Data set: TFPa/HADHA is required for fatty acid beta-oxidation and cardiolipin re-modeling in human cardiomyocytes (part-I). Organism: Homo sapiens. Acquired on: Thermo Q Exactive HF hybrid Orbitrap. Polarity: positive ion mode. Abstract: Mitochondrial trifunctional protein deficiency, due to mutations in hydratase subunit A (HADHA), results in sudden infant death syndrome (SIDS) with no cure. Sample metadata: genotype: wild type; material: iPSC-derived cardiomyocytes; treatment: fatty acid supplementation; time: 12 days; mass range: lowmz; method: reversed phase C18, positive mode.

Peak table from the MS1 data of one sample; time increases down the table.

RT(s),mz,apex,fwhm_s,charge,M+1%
650,937.8382,2.4e5,2,-,-
650,130.1612,6.3e5,21,-,-
650,936.8384,2.4e5,6,-,-
652,721.6688,2.3e5,5,-,-
652,998.9107,1.4e6,10,1,81
652,1012.9264,9.7e5,6,1,81
652,949.7618,4.0e5,4,1,63
652,782.7590,3.8e5,3,1,43
652,984.8946,3.5e5,4,1,59
652,304.2103,2.7e5,3,-,-
652,232.2039,2.1e5,2,-,-
652,992.7488,2.0e5,2,1,80
652,970.8751,1.8e5,3,1,88
653,130.1662,2.4e5,4,-,-
653,814.7329,2.4e5,2,-,-
653,214.1016,9.6e5,8,-,-
653,214.0739,5.5e5,8,-,-
653,214.1087,2.9e5,7,-,-
653,214.0691,2.7e5,6,-,-
654,808.7752,9.8e5,5,1,50
654,868.8258,5.0e5,5,-,-
654,953.9259,4.9e5,5,1,54
654,813.7302,3.4e5,6,-,-
654,130.1516,1.7e5,4,-,-
654,939.9111,9.8e5,5,1,55
654,368.2702,2.8e5,4,-,-
654,746.6807,2.7e5,4,1,68
654,535.5086,1.7e5,3,-,-
655,874.7880,1.9e6,5,1,60
655,865.7618,1.1e6,6,-,-
655,838.7859,4.3e5,4,1,55
655,587.5403,2.0e5,3,-,-
655,897.8597,2.0e5,4,-,-
655,962.8540,1.8e5,2,-,-
655,904.8689,6.6e5,4,1,58
655,864.8005,6.3e5,6,1,58
655,918.8840,3.5e5,4,-,-
655,987.8255,2.0e5,9,-,-
655,944.9008,2.0e5,4,-,-
656,839.7467,1.8e6,5,1,55
656,279.1524,8.8e5,4,1,10
656,561.5239,5.4e5,4,1,38
656,890.8165,4.5e5,5,1,67
656,279.1410,4.4e5,47,-,-
656,537.5243,4.1e5,4,1,39
656,1050.9426,3.0e5,4,1,65
656,130.1532,2.6e5,3,-,-
656,131.1561,2.2e5,3,-,-
656,1040.9480,1.7e5,5,-,-
656,866.7653,6.4e5,7,1,43
656,135.0838,5.9e5,6,-,-
656,930.8850,2.8e5,5,1,85
656,962.8112,2.3e5,7,-,-
656,563.5395,2.2e5,4,-,-
657,214.1010,8.5e5,4,-,-
657,1010.9097,2.6e5,7,-,-
657,210.3125,1.7e5,5,-,-
657,957.8590,8.3e5,9,-,-
657,1038.9420,5.4e5,7,1,80
658,1024.9266,8.6e5,6,1,77
658,983.8762,3.6e5,8,-,-
658,214.0705,2.1e5,3,-,-
658,985.8196,9.2e5,9,1,70
658,911.8255,8.3e5,5,-,-
658,884.8066,8.0e5,4,1,72
658,975.7768,2.7e5,7,1,65
658,937.8393,2.6e5,4,-,-
658,1017.7618,1.8e5,1,-,-
659,738.7338,3.1e5,4,-,-
659,279.1736,2.6e5,3,-,-
660,910.8222,1.1e6,5,-,-
660,915.7776,7.5e5,4,1,59
660,889.7619,5.2e5,4,1,59
660,973.8974,1.9e5,2,-,-
660,167.0338,6.7e5,22,-,-
660,464.3734,4.0e5,13,1,32
660,338.3416,2.6e5,8,-,-
660,130.1532,2.4e5,3,-,-
660,936.8388,2.3e5,7,-,-
660,227.2063,2.0e5,14,-,-
660,152.0473,1.9e5,6,-,-
660,739.7368,1.8e5,3,-,-
661,317.1148,5.4e5,8,-,-
661,435.3217,3.1e5,6,1,22
661,1012.8379,2.6e5,6,-,-
661,353.2517,2.5e5,16,-,-
661,192.0735,1.8e5,6,-,-
661,213.2309,1.7e5,3,-,-
661,324.2168,1.1e6,21,1,21
661,323.1965,4.8e5,18,-,-
661,247.1665,3.4e5,15,-,-
661,256.8206,2.1e5,4,-,-
661,239.2247,2.1e5,7,-,-
661,691.4183,1.7e5,2,1,26
661,214.0800,1.3e6,46,-,-
661,214.1018,1.1e6,7,-,-
661,214.0688,2.8e5,4,-,-
661,206.8939,1.9e5,7,-,-
662,216.9227,5.2e5,16,-,-
662,153.1386,2.6e5,8,-,-
662,170.0964,2.5e5,48,-,-
662,414.2695,7.1e5,7,1,23
662,436.3418,3.3e5,8,1,20
662,1008.8858,3.0e5,13,-,-
662,1011.8342,3.0e5,7,-,-
663,226.9513,4.7e5,16,-,-
663,198.1767,2.8e5,6,-,-
663,579.2927,2.7e5,6,-,-
663,371.2404,2.5e5,6,-,-
663,949.7617,2.4e5,3,-,-
663,941.7922,2.1e5,6,-,-
663,218.9198,1.8e5,6,-,-
663,149.0185,3.5e5,3,-,-
664,917.7924,8.2e5,3,1,62
664,891.7768,6.9e5,3,1,61
664,135.0837,5.9e5,10,-,-
664,1033.8973,2.9e5,4,-,-
664,210.0841,2.2e5,13,-,-
664,279.1522,7.3e5,3,-,-
664,873.7310,2.3e5,5,1,68
664,214.1457,2.2e5,7,-,-
665,886.8218,2.3e6,5,1,60
665,1006.8792,9.8e5,11,1,80
665,124.0870,3.2e5,6,-,-
665,149.0301,2.5e5,3,-,-
665,226.2167,2.1e5,5,-,-
665,982.9184,2.0e5,4,-,-
665,214.1015,7.6e5,3,-,-
665,924.8870,5.5e5,5,-,-
665,894.8465,2.5e5,4,-,-
666,214.1053,3.9e5,3,-,-
666,214.0706,3.8e5,7,-,-
666,936.8923,1.2e6,6,1,75
666,213.1965,4.5e5,4,-,-
666,1032.8950,4.5e5,8,-,-
666,213.4476,2.5e5,5,-,-
666,750.5584,2.4e5,3,-,-
666,886.7808,1.7e5,7,-,-
667,353.2519,2.5e5,2,-,-
667,219.7002,9.0e5,5,2,17
667,934.8796,8.5e5,5,1,56
667,219.9509,5.2e5,4,-,-
667,605.5502,4.4e5,5,-,-
667,941.7318,3.8e5,5,1,60
667,920.8624,3.4e5,6,1,73
667,946.8767,2.7e5,5,-,-
667,213.2027,2.6e5,5,-,-
667,226.4618,2.6e5,3,-,-
667,232.7081,2.3e5,5,-,-
667,951.7695,2.1e5,3,-,-
668,988.9264,1.7e6,6,1,65
668,1000.9264,8.4e5,7,1,80
668,226.2038,6.6e5,5,2,19
668,579.5343,6.4e5,5,1,48
668,960.8941,5.5e5,6,1,67
668,899.7457,5.4e5,6,1,56
668,219.7071,5.0e5,5,-,-
668,938.8540,4.8e5,9,-,-
668,577.5184,4.6e5,5,-,-
668,925.7614,4.5e5,6,-,-
668,304.2095,4.4e5,6,-,-
668,226.4547,4.1e5,4,-,-
668,226.2110,3.8e5,4,-,-
668,1015.9449,3.5e5,4,-,-
668,578.5225,3.4e5,2,-,-
668,551.5038,3.3e5,5,1,54
668,951.9048,3.1e5,5,-,-
668,219.9577,3.0e5,4,-,-
669,214.1013,7.9e5,3,-,-
669,834.7911,1.4e6,5,1,51
669,911.7915,1.2e6,5,-,-
669,808.7749,5.3e5,5,1,51
669,1014.9428,4.8e5,6,-,-
669,939.8558,4.3e5,6,-,-
669,959.8741,3.6e5,12,-,-
669,926.7649,2.8e5,4,1,38
669,967.7463,2.5e5,6,1,97
669,603.5354,2.3e5,5,-,-
669,947.8820,2.0e5,6,-,-
670,935.8035,2.0e6,8,1,64
670,860.8062,1.2e6,7,1,57
670,419.3155,2.1e5,9,-,-
670,813.7303,1.9e5,2,-,-
670,865.7623,5.0e5,4,1,56
670,839.7464,3.8e5,4,1,76
671,144.1747,8.3e5,337,-,-
671,943.8074,2.0e5,4,-,-
671,214.1015,8.9e5,3,-,-
671,696.6655,3.3e5,3,1,43
671,247.1665,2.8e5,5,-,-
672,891.7775,5.7e5,4,1,55
672,368.2701,3.0e5,28,-,-
672,130.1613,5.9e5,12,-,-
672,214.0738,5.3e5,22,-,-
672,213.2319,2.9e5,3,-,-
672,214.9526,2.7e5,5,-,-
672,727.6364,1.1e6,4,1,73
672,988.8377,4.0e5,10,1,37
672,752.7489,3.5e5,5,1,50
672,663.4535,2.2e5,9,-,-
